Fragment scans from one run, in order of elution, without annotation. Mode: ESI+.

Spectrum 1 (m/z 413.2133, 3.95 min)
    413.2150 100%
    411.2330 30%
    235.1044 22%
    305.1158 22%
    129.0890 21%
    411.2036 21%
    155.1094 21%
    404.9263 21%
    249.1592 20%
    323.1038 20%
    374.1333 19%
    397.2885 18%
    81.0691 17%
    125.0974 17%
    326.1105 17%
    248.0069 17%
    395.2073 16%
    397.2329 16%
    217.0961 16%
    225.1267 16%
    351.0946 16%
    365.1815 16%
    373.1132 16%
    95.0905 15%
    160.9891 15%
    267.1550 15%
    288.0822 15%
    370.8778 15%
    181.0548 15%
    250.0622 15%
    311.2056 15%
    323.1547 15%
    233.0630 14%
    245.1362 14%
    235.0403 14%
    290.2326 14%

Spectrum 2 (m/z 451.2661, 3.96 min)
    451.2700 100%
    449.2528 43%
    251.1625 42%
    335.1806 41%
    251.1257 38%
    267.0346 30%
    361.2306 27%
    330.0784 24%
    277.1220 23%
    426.0245 23%
    265.0856 22%
    305.0880 22%
    391.1778 22%
    294.0551 22%
    235.0952 21%
    261.1028 21%
    327.1183 21%
    311.0862 20%
    433.2626 20%
    449.2100 20%
    209.0874 20%
    271.1376 20%
    348.2273 20%
    393.2213 20%
    394.2221 20%
    265.1439 19%
    434.2601 19%
    171.1044 18%
    248.0320 18%
    293.1338 18%
    449.1639 18%
    291.1146 18%
    334.2123 18%
    249.1246 17%
    434.2311 17%
    117.0736 16%

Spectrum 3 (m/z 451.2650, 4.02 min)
    451.2679 100%
    393.2240 26%
    433.2576 22%
    449.2240 22%
    261.1028 19%
    449.2491 19%
    261.1748 18%
    377.2019 18%
    201.0654 18%
    151.1164 17%
    336.1847 17%
    225.1416 17%
    239.1300 17%
    309.1152 17%
    279.1578 16%
    449.2581 16%
    357.1354 15%
    235.1012 15%
    259.1049 15%
    428.2015 15%
    251.1592 14%
    275.1165 14%
    375.2163 14%
    394.9973 14%
    223.0904 14%
    277.1451 14%
    393.2657 14%
    153.0935 13%
    171.1046 13%
    224.1416 13%
    147.0775 13%
    249.1120 13%
    347.1725 13%
    351.1841 13%
    167.0590 12%
    193.1174 12%

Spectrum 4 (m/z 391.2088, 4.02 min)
    391.2068 100%
    303.1604 21%
    220.1123 20%
    353.2101 19%
    350.1026 18%
    327.1181 17%
    157.0165 17%
    227.0880 17%
    360.7008 16%
    107.0888 16%
    233.1206 14%
    365.1662 14%
    389.2489 14%
    253.1673 14%
    373.1515 14%
    261.1091 13%
    373.1944 13%
    173.1260 13%
    327.1974 13%
    341.1508 13%
    389.2105 13%
    205.0810 12%
    237.0319 12%
    289.1071 12%
    300.1305 12%
    355.1774 12%
    173.0552 12%
    231.1302 12%
    325.1186 12%
    281.0877 11%
    373.2285 11%
    333.2081 11%
    336.8715 11%
    363.1065 11%
    371.8870 11%
    384.2075 10%

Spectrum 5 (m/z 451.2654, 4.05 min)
    451.2676 100%
    449.2556 81%
    335.1850 56%
    336.1884 32%
    449.2053 28%
    245.1393 27%
    261.1093 27%
    209.0829 26%
    346.1678 26%
    377.1914 23%
    163.1110 20%
    265.1022 20%
    189.1145 19%
    267.1170 19%
    363.1597 19%
    393.2177 19%
    192.1058 18%
    201.0542 18%
    262.0497 18%
    293.1814 18%
    415.1689 18%
    172.0742 17%
    199.0740 17%
    247.1232 17%
    289.1716 17%
    352.2224 17%
    377.2212 17%
    392.2397 17%
    333.2191 16%
    364.1395 16%
    191.1327 16%
    309.1678 16%
    310.2121 16%
    391.2424 16%
    431.2559 16%
    239.1553 15%

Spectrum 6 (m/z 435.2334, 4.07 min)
    435.2357 100%
    433.2563 42%
    433.2248 29%
    319.1459 26%
    225.1295 26%
    157.0863 25%
    383.2088 22%
    401.1239 20%
    223.0636 19%
    208.1611 19%
    433.2426 19%
    231.1295 18%
    245.1436 18%
    406.2495 17%
    234.1037 17%
    272.0991 17%
    291.1219 16%
    293.1404 16%
    387.1288 16%
    246.1399 15%
    252.1068 15%
    293.0381 15%
    233.0871 15%
    335.1768 15%
    420.0971 15%
    208.1209 14%
    249.1087 14%
    297.1466 14%
    311.1351 14%
    383.1737 14%
    384.2269 14%
    177.1237 14%
    211.0298 14%
    257.1691 14%
    377.2247 14%
    251.0203 13%

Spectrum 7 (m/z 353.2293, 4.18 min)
    353.2328 100%
    331.1136 19%
    211.1020 14%
    265.1111 14%
    334.9550 14%
    161.0597 14%
    112.0687 13%
    319.1991 13%
    351.2147 13%
    226.1974 12%
    317.1743 10%
    273.9910 10%
    335.2247 10%
    268.1548 9%
    333.2042 9%
    336.1990 9%
    182.1414 8%
    203.1376 8%
    305.1293 8%
    214.9737 8%
    227.1539 7%
    239.1982 5%
    351.1277 5%
    346.1636 3%

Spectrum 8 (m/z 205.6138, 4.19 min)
    194.1064 100%
    154.0633 63%
    189.0896 55%
    203.1121 51%
    121.1003 49%
    122.0423 49%
    105.0235 46%
    149.0279 45%
    181.0519 42%
    107.0908 40%
    199.9992 34%
    191.0582 32%
    168.9250 31%
    188.9719 26%
    164.0379 22%

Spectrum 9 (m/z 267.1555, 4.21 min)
    267.1551 100%
    125.1059 20%
    167.1436 18%
    153.0882 16%
    249.0984 16%
    121.1023 16%
    245.0482 16%
    173.1098 15%
    193.1888 15%
    221.1073 14%
    185.0879 13%
    251.1646 13%
    233.1109 13%
    231.1266 12%
    213.1319 11%
    257.0664 11%
    208.1147 10%
    205.1547 9%
    213.9759 8%
    244.8830 7%
    146.9564 3%

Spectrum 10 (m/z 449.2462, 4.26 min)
    449.2508 100%
    245.1365 52%
    239.1272 28%
    447.2332 28%
    415.2337 27%
    299.0821 25%
    336.0783 24%
    246.1460 23%
    279.0775 22%
    333.1668 22%
    241.0713 21%
    249.1541 21%
    389.1529 21%
    429.2688 21%
    167.1025 21%
    179.1116 21%
    406.0162 21%
    415.1884 21%
    429.1533 21%
    420.0558 20%
    393.2098 19%
    431.2351 19%
    200.1062 19%
    229.1450 18%
    273.1509 18%
    291.1451 18%
    349.1339 18%
    353.2466 18%
    373.2048 18%
    188.0503 17%
    195.0953 17%
    271.1076 17%
    352.1321 17%
    405.1980 17%
    165.0903 16%
    250.1436 16%

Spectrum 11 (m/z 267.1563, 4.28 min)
    267.1552 100%
    172.0766 17%
    177.0600 16%
    249.1557 16%
    116.0822 16%
    199.0653 14%
    193.1559 12%
    209.1015 12%
    130.0386 10%
    113.0554 5%

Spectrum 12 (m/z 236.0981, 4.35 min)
    236.1017 100%
    227.0571 42%
    225.0402 26%
    97.0994 24%
    153.0870 24%
    185.0371 24%
    170.9685 23%
    214.0815 23%
    211.9858 22%
    125.0963 21%
    191.0677 20%
    206.9879 20%
    189.1146 19%
    137.1158 18%
    209.0538 18%
    210.0505 16%
    223.0668 16%
    163.0806 14%
    231.0578 14%
    213.2315 5%

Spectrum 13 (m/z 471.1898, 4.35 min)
    471.1929 100%
    301.0967 63%
    263.0844 43%
    245.0692 39%
    469.2411 30%
    283.0794 28%
    245.1396 27%
    319.1042 22%
    291.1937 20%
    457.0914 20%
    469.2775 20%
    301.6784 20%
    423.0990 20%
    412.0547 19%
    111.0445 19%
    225.0910 18%
    435.4481 17%
    438.9709 17%
    228.0677 16%
    455.2156 16%
    409.1895 16%
    209.0444 15%
    452.2251 15%
    251.1279 15%
    269.1522 15%
    314.8619 15%
    456.2233 15%
    461.7355 15%
    213.0455 14%
    227.0583 14%
    233.0813 14%
    234.1223 14%
    265.0728 14%
    283.1518 14%
    295.0327 14%
    261.1132 14%

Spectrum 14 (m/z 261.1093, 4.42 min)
    261.1100 100%
    249.1179 20%
    105.0296 18%
    201.0821 18%
    228.0941 18%
    209.0467 17%
    218.9894 17%
    251.0989 17%
    160.1258 15%
    241.1084 14%
    183.0455 14%
    127.0761 13%
    217.0575 13%
    247.0883 12%
    209.1014 12%
    259.2745 11%
    113.0363 9%
    247.0664 9%
    131.0009 7%

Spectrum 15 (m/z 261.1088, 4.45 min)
    261.1096 100%
    207.0647 28%
    163.0751 27%
    227.1597 25%
    168.0770 24%
    163.0573 22%
    170.0579 21%
    245.0921 21%
    133.0971 20%
    113.0596 18%
    236.9120 18%
    138.8911 17%
    167.1077 17%
    244.0301 16%

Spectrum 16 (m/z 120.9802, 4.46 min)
    84.9604 100%
    84.9479 22%
    102.9701 22%
    120.9819 16%

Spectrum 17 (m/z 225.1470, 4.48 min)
    225.1460 100%
    165.0904 16%
    205.0779 15%
    207.1352 15%
    194.9702 13%
    109.0638 12%
    138.0920 12%
    163.0726 12%
    207.1020 12%
    173.0419 12%

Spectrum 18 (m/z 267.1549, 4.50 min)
    267.1524 100%
    265.1034 63%
    146.0573 30%
    245.0920 28%
    166.0795 27%
    206.1086 27%
    169.0491 26%
    99.0852 25%
    122.0575 24%
    157.1010 22%
    137.0594 22%
    249.2058 22%
    249.9388 21%
    248.9983 20%
    159.0314 16%
    248.0722 16%
    174.1570 15%
    195.0702 15%
    209.0466 14%
    226.1163 14%
    175.1096 13%
    249.1492 11%
    246.0626 10%

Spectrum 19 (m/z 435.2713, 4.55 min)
    435.2721 100%
    265.1023 29%
    372.1163 17%
    231.0357 16%
    417.2802 16%
    189.0919 15%
    420.2225 14%
    335.0637 14%
    367.0627 14%
    394.2366 14%
    237.1171 13%
    433.1430 13%
    433.2528 13%
    233.0226 12%
    243.1004 12%
    271.1531 12%
    334.1457 12%
    424.1425 12%
    95.0863 12%
    149.0957 12%
    245.1853 11%
    188.7963 11%
    248.1691 11%
    380.1147 11%
    424.7005 11%
    246.0685 11%
    275.2082 11%
    319.1593 11%
    426.0929 11%
    317.1381 10%
    219.0510 10%
    277.1211 10%
    277.1476 10%
    291.1347 9%
    403.0956 9%
    167.0817 9%

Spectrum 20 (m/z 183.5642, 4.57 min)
    172.0570 100%
    161.0162 94%
    181.0626 92%
    142.9983 57%
    124.9909 37%
    179.0237 36%
    90.9513 29%
    144.0043 27%
    145.0135 27%
    167.1075 27%
    163.0287 24%
    159.9670 23%
    177.9855 23%
    100.9893 22%
    140.9924 22%
    143.0191 22%
    114.0654 20%
    125.0569 20%
    126.0186 20%
    181.0378 20%
    141.9588 19%
    143.0953 18%
    131.9759 15%

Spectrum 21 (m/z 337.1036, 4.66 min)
    337.1065 100%
    335.2221 51%
    335.1795 31%
    240.9445 19%
    188.0913 17%
    242.0803 17%
    297.9983 17%
    275.1822 16%
    279.0376 16%
    295.1552 16%
    137.1341 15%
    155.0684 15%
    309.1602 15%
    168.0951 15%
    274.8982 15%
    175.1176 14%
    215.0495 14%
    261.0669 14%
    318.1786 14%
    185.0502 14%
    335.1468 14%
    191.0856 12%
    221.1194 12%
    257.1912 12%
    239.1642 12%
    253.0117 12%
    319.1455 11%
    241.0156 11%
    307.8450 11%
    334.3173 10%
    321.2159 10%
    327.1789 9%
    236.0974 8%
    257.9870 5%
    321.9409 5%

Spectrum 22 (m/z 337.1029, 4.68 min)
    337.1033 100%
    335.2199 26%
    335.1866 17%
    288.1124 14%
    153.0491 13%
    305.0425 13%
    195.0427 12%
    322.1484 12%
    154.0955 12%
    193.0951 11%
    247.0823 11%
    291.1898 11%
    295.1144 11%
    335.2614 11%
    304.1562 11%
    335.1456 11%
    97.0207 10%
    249.1464 10%
    263.0756 10%
    130.0773 9%
    133.0651 9%
    289.1985 9%
    292.1864 9%
    319.2775 9%
    320.1428 9%
    139.1096 8%
    335.3525 8%
    241.1581 8%
    321.1662 7%
    335.2978 7%
    245.0643 6%
    275.1924 6%
    176.9806 6%
    314.8061 5%
    325.1507 4%
    154.8008 2%

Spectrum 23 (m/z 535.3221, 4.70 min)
    535.3206 100%
    533.3093 45%
    518.3333 40%
    184.0728 40%
    433.2625 38%
    407.2336 37%
    533.2576 35%
    396.7090 33%
    517.3031 31%
    185.0911 30%
    384.8792 30%
    340.1581 29%
    434.6875 29%
    429.0467 27%
    206.0890 27%
    356.9924 27%
    375.2279 27%
    127.0718 26%
    143.1075 26%
    163.0779 26%
    168.0954 26%
    351.1729 26%
    375.2009 26%
    384.1685 26%
    347.1799 25%
    389.8570 25%
    392.2040 25%
    423.1764 25%
    515.3226 25%
    519.3328 25%
    302.1141 24%
    519.2632 24%
    519.2957 24%
    193.1174 23%
    185.0558 23%
    186.1384 23%

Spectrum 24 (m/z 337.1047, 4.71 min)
    337.1045 100%
    335.2240 30%
    335.1810 24%
    197.0811 16%
    124.0548 15%
    153.0221 15%
    321.2578 14%
    243.1478 14%
    167.0333 13%
    192.0727 13%
    327.1217 13%
    328.1418 13%
    111.0717 13%
    177.1636 13%
    244.0896 12%
    249.0491 12%
    266.1240 12%
    193.0869 12%
    283.0543 12%
    278.9749 11%
    301.0938 11%
    221.1079 11%
    247.0856 11%
    328.6724 11%
    335.3235 11%
    335.1448 10%
    321.1628 10%
    229.0730 9%
    261.0898 9%
    335.0136 8%
    209.0470 8%
    223.1648 5%

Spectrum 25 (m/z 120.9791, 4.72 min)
    84.9592 100%
    120.9799 26%
    102.9688 21%
    104.0118 21%
    90.8737 11%

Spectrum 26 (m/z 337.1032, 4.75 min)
    337.1075 100%
    107.0907 21%
    335.2200 20%
    197.0808 19%
    141.0847 18%
    307.1011 18%
    182.9808 16%
    169.1398 15%
    188.9717 14%
    255.1098 14%
    227.0426 14%
    317.2044 14%
    201.0537 13%
    293.1302 13%
    137.1037 13%
    171.0956 13%
    239.1025 13%
    335.1479 12%
    209.0754 11%
    235.0916 11%
    249.0769 11%
    335.1788 11%
    141.1273 11%
    149.1324 10%
    275.8365 10%
    283.1208 10%
    278.1533 10%
    305.0942 10%
    325.2580 10%
    321.1979 9%
    307.1709 9%
    229.1871 8%
    263.0817 8%
    266.1430 7%
    334.9948 6%
    205.1149 5%

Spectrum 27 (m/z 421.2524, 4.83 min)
    421.2555 100%
    208.1038 23%
    331.0415 22%
    232.0880 21%
    261.1092 21%
    348.0303 21%
    175.0995 21%
    213.0831 20%
    419.2464 17%
    267.0768 17%
    355.9247 17%
    419.1978 17%
    113.0640 16%
    404.2893 16%
    413.6973 16%
    184.9909 15%
    306.1428 15%
    123.1206 14%
    127.1123 14%
    245.0520 14%
    358.1750 14%
    121.0829 13%
    364.1813 13%
    365.1092 13%
    257.0701 13%
    275.1629 13%
    295.1044 13%
    419.2578 13%
    363.2470 12%
    189.1145 12%
    342.6641 12%
    131.0901 11%
    340.9705 11%
    393.1276 11%
    259.7466 10%
    327.1326 9%

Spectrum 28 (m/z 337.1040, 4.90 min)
    337.1040 100%
    113.0808 25%
    261.8560 24%
    311.1456 20%
    151.0943 18%
    295.1212 18%
    265.1794 17%
    228.0673 17%
    298.8517 17%
    317.1212 17%
    221.1166 16%
    225.1145 16%
    167.0795 16%
    252.7427 16%
    335.2292 15%
    119.0838 14%
    155.1107 14%
    201.0455 14%
    242.1053 14%
    329.0622 14%
    136.0775 14%
    178.1376 13%
    263.0796 13%
    335.1483 13%
    157.0139 13%
    167.1284 13%
    319.1814 13%
    319.2810 13%
    231.0484 12%
    262.8625 12%
    310.9173 12%
    235.0828 11%
    243.0917 11%
    245.1172 11%
    249.0301 11%
    295.1486 11%

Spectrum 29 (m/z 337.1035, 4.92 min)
    337.1042 100%
    214.1070 30%
    183.1073 29%
    155.1079 27%
    335.2206 27%
    133.0419 26%
    242.0956 25%
    123.1225 24%
    278.1930 22%
    191.0937 21%
    301.0827 21%
    319.0847 20%
    277.0847 19%
    287.1323 19%
    191.0386 18%
    160.1156 17%
    179.0608 17%
    335.1440 17%
    174.1148 16%
    228.0548 16%
    287.0783 16%
    259.0818 16%
    293.2147 16%
    330.3923 14%
    335.1950 14%
    189.1139 14%
    225.0215 14%
    251.0607 14%
    321.2049 14%
    193.9979 12%
    238.8930 12%
    153.0907 11%
    291.0907 9%
    311.1274 9%

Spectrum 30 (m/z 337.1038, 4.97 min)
    337.1040 100%
    307.1466 19%
    319.1989 18%
    249.1524 17%
    278.2265 15%
    109.0606 15%
    241.0898 15%
    335.2195 15%
    289.0830 14%
    293.1400 14%
    168.1441 13%
    291.1249 13%
    293.1093 13%
    115.0353 12%
    223.1406 12%
    261.0990 11%
    318.8894 11%
    249.0330 10%
    213.0798 10%
    305.0143 9%
    263.0818 8%
    253.0592 7%
    261.0540 7%

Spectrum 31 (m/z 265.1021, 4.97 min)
    139.0320 100%
    245.0578 90%
    207.1019 83%
    230.9361 83%
    171.0853 80%
    110.9708 77%
    133.1017 77%
    231.1208 77%
    247.1603 67%
    205.1006 63%
    173.0995 57%
    211.0671 57%
    247.1290 50%
    252.8850 20%

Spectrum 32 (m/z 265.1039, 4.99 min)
    265.1051 100%
    253.1038 18%
    197.0643 17%
    209.0786 15%
    166.0874 13%
    237.0809 12%
    142.0991 11%
    246.9885 11%
    243.0514 10%
    189.0897 10%
    213.0626 10%
    247.1324 9%
    193.0841 8%

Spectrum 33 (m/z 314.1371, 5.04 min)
    263.0812 100%
    231.0522 68%
    314.1369 56%
    264.0831 40%
    287.0844 36%
    213.0943 33%
    227.0621 32%
    195.0297 28%
    227.1201 28%
    251.1840 28%
    305.0942 28%
    305.1360 28%
    171.1035 27%
    243.2032 25%
    249.0671 25%
    149.0521 25%
    245.1450 25%
    281.0938 25%
    291.9715 25%
    152.1215 24%
    294.1534 24%
    97.0617 22%
    253.0660 22%
    257.0729 21%
    305.1603 21%
    125.0944 20%
    126.0991 20%
    269.0685 20%
    279.1207 20%
    175.0948 19%
    159.0816 18%
    213.0429 18%
    218.0738 18%
    231.0965 18%
    301.1057 18%
    85.1003 18%

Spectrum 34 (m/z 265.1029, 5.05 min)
    265.1041 100%
    173.0785 17%
    211.0786 17%
    249.1440 15%
    158.1036 14%
    205.1919 13%
    226.1822 11%
    225.0814 9%
    168.9507 6%

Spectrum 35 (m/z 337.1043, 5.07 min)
    337.1017 100%
    292.1348 23%
    329.8895 23%
    330.8885 21%
    294.2046 20%
    224.0309 19%
    132.9845 18%
    309.6714 18%
    253.1446 18%
    335.1441 18%
    113.0595 17%
    320.1886 17%
    335.2204 17%
    170.0864 17%
    147.1158 16%
    330.6712 15%
    321.2442 14%
    335.1879 14%
    181.0758 14%
    231.0843 14%
    127.0715 13%
    156.8939 13%
    235.0641 13%
    257.1846 13%
    263.0881 12%
    309.1110 12%
    227.0575 11%
    301.1312 10%
    320.8981 10%
    334.3535 8%
    335.0967 7%

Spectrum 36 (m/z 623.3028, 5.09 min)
    623.3040 100%
    436.1961 19%
    437.2159 17%
    621.3723 15%
    416.9630 15%
    227.1247 13%
    274.8813 13%
    245.9374 13%
    275.1256 13%
    621.4030 13%
    493.5890 12%
    438.2268 12%
    443.2479 12%
    189.0673 12%
    291.1483 12%
    306.1418 12%
    535.0082 12%
    564.2510 12%
    249.1144 11%
    333.1635 11%
    379.2378 11%
    401.2186 11%
    578.1150 11%
    237.1631 11%
    335.0491 11%
    621.2773 11%
    168.0639 10%
    209.0810 10%
    210.9135 10%
    247.0817 10%
    272.8478 10%
    382.2649 10%
    437.7183 10%
    621.3829 10%
    221.0806 10%
    229.1447 10%

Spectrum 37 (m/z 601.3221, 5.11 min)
    583.3097 100%
    598.3301 71%
    413.2144 35%
    227.1238 29%
    397.2211 28%
    223.1282 28%
    228.1598 26%
    472.1816 26%
    179.0045 24%
    428.3647 24%
    591.7252 22%
    189.1082 21%
    355.2247 21%
    433.2338 21%
    561.7507 21%
    411.1355 21%
    494.7527 21%
    212.0892 20%
    271.0788 20%
    321.1508 20%
    349.1107 20%
    366.2234 20%
    587.3540 20%
    99.0334 19%
    249.1770 19%
    259.1039 19%
    262.1162 19%
    369.1791 19%
    411.2001 19%
    187.0925 18%
    211.0319 18%
    215.1570 18%
    197.1111 17%
    334.1890 17%
    420.1609 17%
    429.2100 17%

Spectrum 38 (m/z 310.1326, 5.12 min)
    310.1299 100%
    247.0909 80%
    163.1128 78%
    167.1047 73%
    257.0213 73%
    241.0830 71%
    289.1568 71%
    91.0462 67%
    189.1137 65%
    261.1660 65%
    308.1553 65%
    230.0618 63%
    263.2007 63%
    307.8687 63%
    263.0812 61%
    270.0652 61%
    302.6843 61%
    169.0462 59%
    173.1279 59%
    155.1003 57%
    285.1007 57%
    105.0824 55%
    271.0774 53%
    139.0715 49%
    207.0441 47%
    251.1961 43%
    289.0857 43%
    189.0671 39%
    209.1960 39%
    224.0960 35%
    241.9310 35%
    228.8853 31%
    291.1888 22%

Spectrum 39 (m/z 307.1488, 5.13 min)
    245.0711 100%
    263.0804 91%
    307.1452 89%
    209.0520 62%
    189.1071 56%
    171.1010 43%
    227.0562 39%
    166.0768 36%
    213.0622 34%
    125.0957 31%
    297.8983 31%
    140.1070 31%
    184.0949 27%
    133.1016 26%
    264.0806 26%
    281.0937 26%
    157.1234 26%
    199.0650 26%
    246.0789 25%
    254.1055 25%
    301.0966 25%
    305.1327 25%
    154.0087 24%
    197.0807 24%
    249.1553 24%
    256.1094 24%
    298.1441 24%
    218.8743 22%
    280.1329 22%
    281.2105 22%
    143.1055 21%
    171.0356 21%
    234.1611 21%
    181.0516 21%
    199.1437 21%
    217.0734 21%

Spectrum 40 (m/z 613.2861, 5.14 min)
    613.2895 100%
    227.1307 35%
    425.1841 34%
    301.0961 31%
    263.0827 30%
    437.2145 28%
    611.3665 27%
    610.3347 26%
    426.1882 24%
    507.8981 24%
    245.0721 23%
    611.3087 22%
    453.1943 22%
    375.2247 20%
    409.9619 20%
    457.1367 20%
    222.0352 20%
    369.2141 20%
    181.0194 19%
    366.9332 19%
    399.1432 19%
    203.0493 18%
    353.1938 18%
    443.2020 18%
    293.1329 17%
    329.1628 17%
    184.0706 17%
    274.1126 17%
    342.9471 17%
    374.3865 17%
    597.3621 17%
    291.1077 16%
    377.1583 16%
    474.5177 16%
    209.0439 16%
    552.9973 16%

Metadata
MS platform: maXis
Study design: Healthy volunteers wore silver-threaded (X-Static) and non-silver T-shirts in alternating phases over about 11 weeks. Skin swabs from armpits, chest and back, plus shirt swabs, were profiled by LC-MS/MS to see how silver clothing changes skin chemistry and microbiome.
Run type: blank
Method: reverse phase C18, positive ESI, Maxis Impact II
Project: Lululemon clothes study
